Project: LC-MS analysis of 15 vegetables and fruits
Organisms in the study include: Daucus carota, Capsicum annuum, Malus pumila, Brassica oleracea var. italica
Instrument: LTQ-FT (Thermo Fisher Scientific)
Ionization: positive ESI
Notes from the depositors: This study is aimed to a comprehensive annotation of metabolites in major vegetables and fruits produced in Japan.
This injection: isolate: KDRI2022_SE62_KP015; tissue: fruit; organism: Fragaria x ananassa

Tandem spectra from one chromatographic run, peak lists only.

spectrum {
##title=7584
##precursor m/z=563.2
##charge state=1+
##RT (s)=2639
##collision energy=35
# Peak m/z	relative abundance %
231.1	14
269.2	15
297.1	21
393.2	38
409.2	26
411.0	24
419.2	54
427.0	13
437.1	100
545.1	28
}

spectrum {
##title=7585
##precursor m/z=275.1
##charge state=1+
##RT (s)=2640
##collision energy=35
# Peak m/z	relative abundance %
106.9	6
138.9	100
148.9	39
169.0	3
238.9	1
257.0	6
}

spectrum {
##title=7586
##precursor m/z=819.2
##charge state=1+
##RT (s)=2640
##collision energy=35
# Peak m/z	relative abundance %
381.3	14
432.2	26
484.5	45
572.1	14
597.3	39
605.4	46
615.3	28
684.2	32
702.8	22
776.5	100
}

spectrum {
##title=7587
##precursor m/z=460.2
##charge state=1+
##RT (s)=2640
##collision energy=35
# Peak m/z	relative abundance %
130.8	31
149.0	74
260.1	23
295.3	44
299.0	44
310.9	52
311.9	99
415.2	35
443.3	100
444.2	37
}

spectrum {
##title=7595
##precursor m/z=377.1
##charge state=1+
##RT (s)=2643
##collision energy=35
# Peak m/z	relative abundance %
122.9	59
138.9	100
150.9	23
250.9	11
273.0	99
}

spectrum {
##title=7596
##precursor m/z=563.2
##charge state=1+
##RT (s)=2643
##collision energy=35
# Peak m/z	relative abundance %
231.1	14
269.1	12
297.1	16
393.2	33
409.1	29
410.9	21
419.1	48
427.1	14
437.1	100
545.2	31
}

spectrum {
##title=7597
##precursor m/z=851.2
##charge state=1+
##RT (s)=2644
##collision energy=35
# Peak m/z	relative abundance %
381.0	28
392.9	24
416.3	14
425.0	33
435.1	19
543.1	38
560.7	100
562.6	25
579.0	36
765.2	17
}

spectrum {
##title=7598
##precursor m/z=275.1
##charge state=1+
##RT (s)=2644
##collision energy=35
# Peak m/z	relative abundance %
106.9	5
138.9	100
149.0	38
169.0	3
229.1	2
232.9	1
239.0	2
257.0	9
}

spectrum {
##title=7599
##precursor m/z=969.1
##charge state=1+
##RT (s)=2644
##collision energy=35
# Peak m/z	relative abundance %
427.0	19
499.1	100
500.1	40
679.9	21
762.7	23
829.5	30
835.8	23
844.4	72
878.6	42
905.1	20
}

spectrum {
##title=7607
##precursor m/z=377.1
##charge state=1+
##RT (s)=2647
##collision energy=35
# Peak m/z	relative abundance %
111.0	1
122.9	54
138.9	100
151.0	24
251.0	11
267.1	1
273.1	98
}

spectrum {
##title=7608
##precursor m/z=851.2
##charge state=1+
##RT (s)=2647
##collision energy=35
# Peak m/z	relative abundance %
283.1	19
407.1	17
437.1	18
519.0	32
543.1	59
561.1	100
563.0	20
573.1	16
579.0	34
681.3	20
}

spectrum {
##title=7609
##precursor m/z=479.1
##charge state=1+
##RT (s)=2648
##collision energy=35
# Peak m/z	relative abundance %
303.1	100
461.2	2
}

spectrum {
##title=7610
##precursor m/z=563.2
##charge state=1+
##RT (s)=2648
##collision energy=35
# Peak m/z	relative abundance %
273.0	18
291.1	21
393.2	49
409.2	26
411.2	30
419.1	47
420.2	20
437.1	100
438.1	32
545.1	37
}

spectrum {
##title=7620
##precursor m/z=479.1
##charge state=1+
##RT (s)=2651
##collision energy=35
# Peak m/z	relative abundance %
303.1	100
}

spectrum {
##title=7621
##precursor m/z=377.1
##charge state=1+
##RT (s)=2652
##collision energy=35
# Peak m/z	relative abundance %
122.9	57
138.9	94
150.9	23
164.9	1
224.0	1
245.0	2
250.9	10
273.0	100
358.2	1
359.1	2
}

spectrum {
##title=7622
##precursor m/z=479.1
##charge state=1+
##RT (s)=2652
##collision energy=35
# Peak m/z	relative abundance %
303.2	82
304.1	100
462.2	1
}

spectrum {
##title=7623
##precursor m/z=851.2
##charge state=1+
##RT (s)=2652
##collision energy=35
# Peak m/z	relative abundance %
273.1	42
425.3	28
561.0	100
562.2	40
563.3	51
577.2	37
578.4	32
579.3	88
698.8	29
818.2	18
}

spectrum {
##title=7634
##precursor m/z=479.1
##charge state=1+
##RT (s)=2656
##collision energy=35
# Peak m/z	relative abundance %
303.1	100
}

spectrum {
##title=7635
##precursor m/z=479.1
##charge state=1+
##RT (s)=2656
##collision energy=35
# Peak m/z	relative abundance %
303.1	77
304.1	100
}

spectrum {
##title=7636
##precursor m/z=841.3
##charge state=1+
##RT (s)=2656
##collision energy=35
# Peak m/z	relative abundance %
464.3	4
522.3	4
626.3	16
647.4	39
652.3	21
670.2	6
679.2	31
684.2	28
791.3	9
809.3	100
}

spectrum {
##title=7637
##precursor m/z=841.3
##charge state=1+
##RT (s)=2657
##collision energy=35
# Peak m/z	relative abundance %
626.3	20
647.3	43
648.3	17
652.2	22
679.2	34
680.3	13
684.2	35
685.3	12
809.3	100
810.4	39
}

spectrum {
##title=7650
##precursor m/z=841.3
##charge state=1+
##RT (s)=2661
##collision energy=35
# Peak m/z	relative abundance %
626.4	15
629.4	5
643.3	4
647.3	34
652.4	18
670.2	6
679.2	27
684.2	26
791.3	9
809.3	100
}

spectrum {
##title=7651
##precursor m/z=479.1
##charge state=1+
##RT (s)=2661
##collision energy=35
# Peak m/z	relative abundance %
303.1	52
304.1	100
}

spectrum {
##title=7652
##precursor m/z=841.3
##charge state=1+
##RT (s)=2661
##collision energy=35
# Peak m/z	relative abundance %
626.3	19
647.3	42
648.3	10
652.2	21
679.3	36
680.2	7
684.2	35
791.2	8
809.3	100
810.3	24
}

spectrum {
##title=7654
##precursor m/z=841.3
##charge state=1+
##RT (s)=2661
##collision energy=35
# Peak m/z	relative abundance %
627.3	17
648.3	37
649.3	16
653.3	21
680.3	31
681.2	11
685.3	36
686.4	12
810.3	100
811.3	51
}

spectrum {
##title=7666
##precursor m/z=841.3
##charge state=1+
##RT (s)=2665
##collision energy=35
# Peak m/z	relative abundance %
522.3	6
626.4	18
629.2	4
647.3	37
652.4	20
670.1	7
679.3	28
684.3	26
791.2	10
809.4	100
}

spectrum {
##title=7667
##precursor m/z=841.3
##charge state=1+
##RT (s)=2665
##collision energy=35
# Peak m/z	relative abundance %
626.3	17
647.3	41
648.3	13
652.3	23
670.2	9
679.2	36
684.2	35
791.3	9
809.3	100
810.4	26
}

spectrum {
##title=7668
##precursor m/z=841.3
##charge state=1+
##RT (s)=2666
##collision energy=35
# Peak m/z	relative abundance %
627.3	16
648.3	44
649.4	15
653.3	17
680.3	34
681.3	12
685.3	31
686.3	12
810.2	100
811.3	46
}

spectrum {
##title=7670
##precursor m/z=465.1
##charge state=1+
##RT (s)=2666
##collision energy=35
# Peak m/z	relative abundance %
303.1	100
317.2	5
447.0	2
}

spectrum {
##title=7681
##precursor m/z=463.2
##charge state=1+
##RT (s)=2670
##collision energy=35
# Peak m/z	relative abundance %
317.2	56
321.0	12
329.2	32
341.1	40
353.1	32
371.1	47
383.2	14
409.2	49
427.0	100
445.0	63
}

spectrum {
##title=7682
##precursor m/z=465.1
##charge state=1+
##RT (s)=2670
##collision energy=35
# Peak m/z	relative abundance %
303.1	100
317.2	17
446.6	1
447.4	3
}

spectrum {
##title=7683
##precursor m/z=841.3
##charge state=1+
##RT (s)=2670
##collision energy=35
# Peak m/z	relative abundance %
627.2	20
647.4	16
648.3	42
649.3	22
653.2	22
680.3	37
681.3	17
685.3	30
810.2	100
811.2	58
}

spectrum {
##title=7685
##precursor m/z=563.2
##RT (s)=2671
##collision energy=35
# Peak m/z	relative abundance %
273.1	35
285.2	35
291.0	61
393.1	100
409.2	40
411.1	62
419.1	35
427.1	40
437.2	58
545.1	83
}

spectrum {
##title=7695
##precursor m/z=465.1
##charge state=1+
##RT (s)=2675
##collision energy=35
# Peak m/z	relative abundance %
303.1	100
317.2	55
345.0	1
421.3	3
428.2	1
446.1	2
447.3	2
}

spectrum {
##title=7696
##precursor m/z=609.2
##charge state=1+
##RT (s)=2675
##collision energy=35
# Peak m/z	relative abundance %
219.3	78
237.0	34
361.2	37
388.0	31
463.2	46
488.3	35
573.1	63
581.5	37
590.8	100
591.5	60
}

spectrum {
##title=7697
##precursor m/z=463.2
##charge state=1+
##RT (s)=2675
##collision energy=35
# Peak m/z	relative abundance %
277.2	5
304.2	6
314.9	5
317.1	100
320.3	4
328.5	4
338.1	5
382.3	9
428.2	8
446.1	27
}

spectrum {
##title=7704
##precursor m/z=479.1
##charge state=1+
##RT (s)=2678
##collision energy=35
# Peak m/z	relative abundance %
303.1	100
}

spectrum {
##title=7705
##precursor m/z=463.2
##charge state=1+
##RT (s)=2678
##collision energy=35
# Peak m/z	relative abundance %
315.1	23
317.1	34
329.1	30
340.9	26
353.1	22
371.2	32
383.4	18
409.2	71
427.2	64
445.2	100
}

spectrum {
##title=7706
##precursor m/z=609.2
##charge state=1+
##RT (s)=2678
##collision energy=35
# Peak m/z	relative abundance %
189.2	8
202.9	9
219.1	22
341.3	10
451.1	8
573.1	7
580.4	9
591.0	100
593.6	9
597.5	8
}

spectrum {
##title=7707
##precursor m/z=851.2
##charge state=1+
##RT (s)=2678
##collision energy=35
# Peak m/z	relative abundance %
289.0	20
409.3	24
437.2	18
560.8	100
563.1	74
579.1	94
699.0	62
715.1	30
774.4	22
818.5	25
}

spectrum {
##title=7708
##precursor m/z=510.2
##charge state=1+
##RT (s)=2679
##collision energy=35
# Peak m/z	relative abundance %
283.2	42
365.2	27
382.0	49
412.8	26
438.0	49
445.2	75
462.4	33
463.5	85
474.5	32
492.8	100
}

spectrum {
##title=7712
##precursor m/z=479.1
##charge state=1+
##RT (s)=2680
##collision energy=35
# Peak m/z	relative abundance %
303.0	100
}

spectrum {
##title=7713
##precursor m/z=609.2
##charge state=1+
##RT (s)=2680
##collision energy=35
# Peak m/z	relative abundance %
189.0	18
203.1	27
219.1	51
460.3	14
467.0	39
547.3	25
548.8	15
554.7	20
573.1	27
590.9	100
}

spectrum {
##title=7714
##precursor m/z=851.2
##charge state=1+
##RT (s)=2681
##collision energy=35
# Peak m/z	relative abundance %
393.1	18
555.3	26
560.2	20
561.0	100
563.1	47
579.3	41
699.3	22
818.4	17
819.6	17
832.5	24
}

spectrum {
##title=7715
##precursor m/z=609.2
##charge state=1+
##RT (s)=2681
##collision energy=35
# Peak m/z	relative abundance %
189.2	21
249.0	52
261.0	41
313.1	22
373.1	100
385.4	20
404.4	15
592.0	32
593.2	23
594.4	20
}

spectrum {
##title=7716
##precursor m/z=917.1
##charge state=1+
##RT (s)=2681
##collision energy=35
# Peak m/z	relative abundance %
303.1	2
381.1	3
407.1	2
409.2	3
427.1	14
435.2	5
453.1	100
471.1	2
596.9	2
615.0	17
}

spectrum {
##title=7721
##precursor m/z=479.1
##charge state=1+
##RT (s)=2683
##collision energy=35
# Peak m/z	relative abundance %
303.1	100
461.1	1
}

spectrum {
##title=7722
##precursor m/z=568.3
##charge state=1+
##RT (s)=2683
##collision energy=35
# Peak m/z	relative abundance %
203.1	44
221.1	100
238.9	96
294.9	24
353.3	22
370.8	45
487.1	20
532.6	46
550.2	72
550.9	89
}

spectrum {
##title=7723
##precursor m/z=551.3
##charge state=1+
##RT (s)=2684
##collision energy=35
# Peak m/z	relative abundance %
221.1	38
303.0	59
383.2	32
401.1	69
419.1	80
448.2	21
491.3	24
492.5	58
497.3	25
533.0	100
}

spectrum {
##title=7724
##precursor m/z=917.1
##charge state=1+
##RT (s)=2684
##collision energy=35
# Peak m/z	relative abundance %
303.0	3
379.3	2
407.1	3
409.1	2
427.2	17
435.0	3
453.0	100
471.0	2
597.0	2
615.0	15
}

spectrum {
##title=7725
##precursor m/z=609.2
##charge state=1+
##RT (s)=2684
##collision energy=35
# Peak m/z	relative abundance %
189.0	33
248.9	53
313.1	27
373.2	100
464.3	20
573.8	19
575.2	19
587.2	20
592.0	57
595.8	15
}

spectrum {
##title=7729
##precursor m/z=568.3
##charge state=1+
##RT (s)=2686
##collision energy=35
# Peak m/z	relative abundance %
203.2	33
221.1	83
239.1	100
295.0	52
313.0	31
370.8	46
401.2	34
418.5	27
549.9	68
550.7	87
}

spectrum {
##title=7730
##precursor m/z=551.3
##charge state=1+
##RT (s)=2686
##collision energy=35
# Peak m/z	relative abundance %
203.1	17
257.1	17
303.1	17
352.8	8
391.1	9
401.2	46
419.1	100
506.1	9
515.4	13
533.1	35
}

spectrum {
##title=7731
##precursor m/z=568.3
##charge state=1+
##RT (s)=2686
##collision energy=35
# Peak m/z	relative abundance %
221.3	20
295.5	26
399.1	42
419.2	24
437.2	31
470.0	20
499.2	26
532.9	23
550.9	100
551.6	81
}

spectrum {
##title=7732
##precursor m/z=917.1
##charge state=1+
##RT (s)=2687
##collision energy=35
# Peak m/z	relative abundance %
287.1	2
303.1	5
381.1	2
407.0	1
427.2	12
435.1	5
453.1	100
470.9	2
596.9	3
615.2	17
}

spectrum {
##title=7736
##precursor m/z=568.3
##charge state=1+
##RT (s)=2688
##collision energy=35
# Peak m/z	relative abundance %
203.1	34
221.0	42
238.9	96
295.0	41
312.8	38
370.8	23
400.8	24
532.3	28
549.6	21
550.8	100
}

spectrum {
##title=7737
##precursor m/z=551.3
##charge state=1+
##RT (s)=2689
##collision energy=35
# Peak m/z	relative abundance %
221.2	13
303.2	12
346.6	14
371.1	18
383.1	22
401.0	100
419.1	60
496.7	27
515.1	16
533.2	35
}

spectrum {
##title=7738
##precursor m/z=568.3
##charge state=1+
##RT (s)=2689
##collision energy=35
# Peak m/z	relative abundance %
203.2	29
221.0	32
239.9	49
399.1	50
419.3	33
493.4	31
533.2	78
550.7	100
551.5	67
561.1	42
}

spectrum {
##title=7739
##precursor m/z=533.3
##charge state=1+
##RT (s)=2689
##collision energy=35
# Peak m/z	relative abundance %
247.0	36
285.3	52
287.0	36
371.0	45
401.0	76
425.0	49
443.4	37
451.9	35
504.1	41
515.1	100
}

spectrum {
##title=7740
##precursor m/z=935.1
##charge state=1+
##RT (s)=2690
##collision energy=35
# Peak m/z	relative abundance %
277.1	18
303.1	16
329.2	16
381.2	22
427.2	69
429.2	17
453.1	100
471.0	18
597.2	17
615.2	17
}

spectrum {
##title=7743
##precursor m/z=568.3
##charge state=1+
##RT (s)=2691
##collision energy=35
# Peak m/z	relative abundance %
294.9	25
399.0	37
418.4	21
419.3	31
435.4	27
437.1	86
521.3	35
532.4	26
550.1	44
551.4	100
}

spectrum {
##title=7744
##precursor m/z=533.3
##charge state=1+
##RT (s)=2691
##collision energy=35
# Peak m/z	relative abundance %
321.3	57
335.8	67
371.0	100
416.9	73
428.9	42
473.9	53
487.3	45
505.1	40
515.2	78
524.4	67
}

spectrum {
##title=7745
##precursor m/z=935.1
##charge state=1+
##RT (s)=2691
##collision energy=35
# Peak m/z	relative abundance %
277.2	13
303.1	12
381.1	14
411.0	13
427.0	49
429.1	13
435.0	12
453.0	100
597.1	26
615.1	19
}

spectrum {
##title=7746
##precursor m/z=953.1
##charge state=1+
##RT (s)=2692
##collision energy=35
# Peak m/z	relative abundance %
277.1	21
303.1	27
427.1	65
453.1	100
454.1	20
614.8	29
865.3	23
916.7	28
917.8	52
928.0	13
}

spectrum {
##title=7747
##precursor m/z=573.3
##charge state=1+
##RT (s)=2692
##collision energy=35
# Peak m/z	relative abundance %
271.2	2
333.1	100
334.6	2
335.2	15
555.1	2
}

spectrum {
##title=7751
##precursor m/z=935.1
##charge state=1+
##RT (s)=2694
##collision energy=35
# Peak m/z	relative abundance %
277.2	21
385.2	12
411.1	19
427.1	64
429.0	14
435.0	12
453.1	100
471.0	15
597.1	18
615.2	16
}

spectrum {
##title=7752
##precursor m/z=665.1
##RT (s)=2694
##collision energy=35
# Peak m/z	relative abundance %
271.0	23
289.0	57
301.1	22
377.2	27
409.1	47
435.1	28
497.2	53
513.1	38
539.0	100
561.0	23
}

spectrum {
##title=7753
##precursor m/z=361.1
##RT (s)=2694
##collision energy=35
# Peak m/z	relative abundance %
225.1	10
235.0	10
286.9	8
295.2	9
297.3	8
315.1	11
325.1	11
333.2	9
343.1	100
352.3	21
}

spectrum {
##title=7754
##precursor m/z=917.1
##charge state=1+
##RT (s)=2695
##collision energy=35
# Peak m/z	relative abundance %
303.1	9
381.1	3
407.3	6
427.2	14
428.2	5
453.1	100
454.1	51
598.1	3
614.9	10
616.0	8
}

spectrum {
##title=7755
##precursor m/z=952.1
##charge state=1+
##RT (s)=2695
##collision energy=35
# Peak m/z	relative abundance %
303.1	20
427.1	61
435.3	14
453.0	100
471.1	15
513.2	14
615.0	49
616.2	13
916.8	38
917.8	29
}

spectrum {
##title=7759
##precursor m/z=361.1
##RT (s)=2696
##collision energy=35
# Peak m/z	relative abundance %
207.0	13
225.0	23
271.1	9
288.2	7
289.2	15
315.1	9
325.1	8
343.1	100
344.0	6
352.2	18
}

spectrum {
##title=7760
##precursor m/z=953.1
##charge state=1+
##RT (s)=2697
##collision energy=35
# Peak m/z	relative abundance %
277.2	14
303.1	23
381.4	16
427.3	61
453.1	100
471.0	27
483.1	10
615.0	23
916.8	39
917.9	41
}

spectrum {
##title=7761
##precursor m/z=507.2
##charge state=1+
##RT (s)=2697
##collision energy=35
# Peak m/z	relative abundance %
303.1	100
317.1	10
345.2	6
353.0	7
446.5	6
471.1	6
479.0	5
479.9	6
489.3	21
491.3	8
}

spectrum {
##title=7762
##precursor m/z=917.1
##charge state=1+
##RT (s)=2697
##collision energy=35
# Peak m/z	relative abundance %
287.2	3
410.1	5
427.1	12
428.1	5
435.1	3
453.1	100
454.1	33
597.1	3
615.1	21
616.1	6
}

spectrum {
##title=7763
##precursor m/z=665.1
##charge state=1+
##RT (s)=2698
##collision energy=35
# Peak m/z	relative abundance %
271.1	35
289.0	95
301.0	50
409.1	46
427.1	34
497.2	72
513.2	48
539.1	100
543.2	39
561.0	40
}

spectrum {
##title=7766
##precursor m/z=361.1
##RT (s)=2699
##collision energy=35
# Peak m/z	relative abundance %
139.0	9
206.8	8
224.0	7
225.1	15
289.3	8
319.1	8
325.1	10
333.0	12
343.1	100
352.4	8
}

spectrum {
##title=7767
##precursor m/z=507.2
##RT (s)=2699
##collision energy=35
# Peak m/z	relative abundance %
189.1	9
234.1	8
256.9	14
303.1	100
317.1	8
357.3	13
375.2	16
444.7	12
489.3	53
490.5	9
}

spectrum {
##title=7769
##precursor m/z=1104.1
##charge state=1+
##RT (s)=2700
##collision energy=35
# Peak m/z	relative abundance %
393.1	35
427.1	93
453.3	62
561.0	54
562.1	22
597.2	100
598.2	27
917.8	51
934.8	26
1020.9	45
}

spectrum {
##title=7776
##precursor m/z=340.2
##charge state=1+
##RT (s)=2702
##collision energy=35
# Peak m/z	relative abundance %
125.0	10
143.1	19
160.9	100
280.0	2
295.0	12
322.0	15
322.7	78
323.5	2
}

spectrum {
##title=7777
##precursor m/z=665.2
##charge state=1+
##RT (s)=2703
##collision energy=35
# Peak m/z	relative abundance %
247.1	31
289.1	75
301.2	31
427.2	34
435.2	42
497.1	58
513.1	35
539.1	100
543.2	34
647.0	62
}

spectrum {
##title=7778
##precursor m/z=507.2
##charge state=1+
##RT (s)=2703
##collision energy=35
# Peak m/z	relative abundance %
297.4	30
303.1	45
317.2	23
327.2	32
418.0	21
421.9	25
443.2	24
459.3	18
460.5	18
489.1	100
}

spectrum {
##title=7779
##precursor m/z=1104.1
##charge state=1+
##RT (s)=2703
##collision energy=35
# Peak m/z	relative abundance %
427.2	65
428.2	17
430.0	13
453.1	50
562.2	12
596.9	100
597.9	14
914.8	13
933.9	13
935.2	14
}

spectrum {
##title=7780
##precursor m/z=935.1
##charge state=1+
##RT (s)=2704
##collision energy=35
# Peak m/z	relative abundance %
276.9	23
355.2	20
411.1	26
427.1	100
428.1	38
429.2	22
453.1	99
454.1	59
561.2	20
597.0	28
}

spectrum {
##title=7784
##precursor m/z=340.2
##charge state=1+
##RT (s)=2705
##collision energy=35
# Peak m/z	relative abundance %
124.9	10
142.9	17
160.9	100
295.1	8
312.1	2
321.5	7
322.6	76
}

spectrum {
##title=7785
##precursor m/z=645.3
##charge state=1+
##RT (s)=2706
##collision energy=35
# Peak m/z	relative abundance %
397.1	100
403.2	38
465.5	39
482.8	45
490.0	40
551.7	42
562.9	35
613.6	38
617.4	44
627.2	85
}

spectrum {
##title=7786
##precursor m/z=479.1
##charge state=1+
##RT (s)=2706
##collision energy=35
# Peak m/z	relative abundance %
303.1	100
460.3	1
461.0	1
}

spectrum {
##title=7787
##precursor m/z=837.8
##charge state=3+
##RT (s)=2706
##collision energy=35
# Peak m/z	relative abundance %
766.5	8
784.3	29
808.2	8
811.3	9
826.1	60
978.3	100
1034.8	65
1057.1	53
1098.6	14
1155.1	13
}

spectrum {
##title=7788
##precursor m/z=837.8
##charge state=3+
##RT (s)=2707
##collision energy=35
# Peak m/z	relative abundance %
557.2	10
784.3	14
808.4	15
811.5	14
826.1	52
978.4	100
1034.9	92
1057.3	55
1098.9	24
1155.4	13
}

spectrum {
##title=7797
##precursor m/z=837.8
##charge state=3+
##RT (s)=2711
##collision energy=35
# Peak m/z	relative abundance %
784.3	15
808.1	8
817.4	10
826.1	38
978.2	100
1034.8	57
1057.0	28
1057.7	7
1098.6	14
1155.3	7
}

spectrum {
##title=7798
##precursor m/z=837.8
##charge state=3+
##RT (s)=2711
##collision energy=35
# Peak m/z	relative abundance %
784.5	15
790.3	9
808.2	19
811.5	11
817.5	8
826.1	62
978.3	100
1034.9	86
1057.3	57
1098.9	21
}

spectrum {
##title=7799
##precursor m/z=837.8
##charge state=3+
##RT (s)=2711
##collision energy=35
# Peak m/z	relative abundance %
539.5	13
766.5	14
784.3	38
819.5	22
826.0	58
978.1	100
1034.7	90
1057.1	42
1098.7	20
1155.1	21
}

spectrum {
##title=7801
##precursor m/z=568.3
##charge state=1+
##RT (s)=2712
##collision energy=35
# Peak m/z	relative abundance %
221.0	63
264.9	49
294.5	73
331.1	44
363.2	56
406.3	64
532.6	63
533.2	68
550.0	100
550.9	83
}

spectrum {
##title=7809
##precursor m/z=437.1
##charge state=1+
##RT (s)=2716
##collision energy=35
# Peak m/z	relative abundance %
275.1	6
299.0	4
317.2	26
341.1	18
353.1	3
371.1	7
383.1	20
391.2	2
401.2	11
419.0	100
}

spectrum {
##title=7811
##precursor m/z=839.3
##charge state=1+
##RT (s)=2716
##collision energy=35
# Peak m/z	relative abundance %
426.4	7
557.0	5
659.4	15
784.9	10
785.7	9
807.5	7
809.0	10
817.6	4
821.2	100
826.7	44
}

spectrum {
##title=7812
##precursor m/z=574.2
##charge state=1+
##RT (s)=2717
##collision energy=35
# Peak m/z	relative abundance %
189.0	5
219.0	5
301.3	4
313.1	10
333.2	17
343.2	9
359.0	68
371.1	9
483.1	100
495.3	15
}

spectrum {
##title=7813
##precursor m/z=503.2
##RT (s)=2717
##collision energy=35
# Peak m/z	relative abundance %
271.0	100
}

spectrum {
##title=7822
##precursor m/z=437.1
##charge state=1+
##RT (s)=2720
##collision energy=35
# Peak m/z	relative abundance %
275.1	5
299.1	3
317.1	23
341.2	17
353.2	3
365.2	2
371.0	6
383.1	19
401.1	12
419.1	100
}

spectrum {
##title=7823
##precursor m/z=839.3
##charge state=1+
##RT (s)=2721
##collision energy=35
# Peak m/z	relative abundance %
518.2	5
627.3	4
658.6	7
659.4	16
719.2	5
771.4	4
784.9	4
807.0	4
807.9	4
821.1	100
}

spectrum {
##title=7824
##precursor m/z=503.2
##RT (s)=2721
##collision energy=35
# Peak m/z	relative abundance %
271.1	100
}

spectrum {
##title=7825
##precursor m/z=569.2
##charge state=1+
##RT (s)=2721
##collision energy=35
# Peak m/z	relative abundance %
275.1	44
331.2	41
389.3	20
397.3	23
407.1	100
437.1	81
443.5	19
533.3	40
539.1	20
551.0	84
}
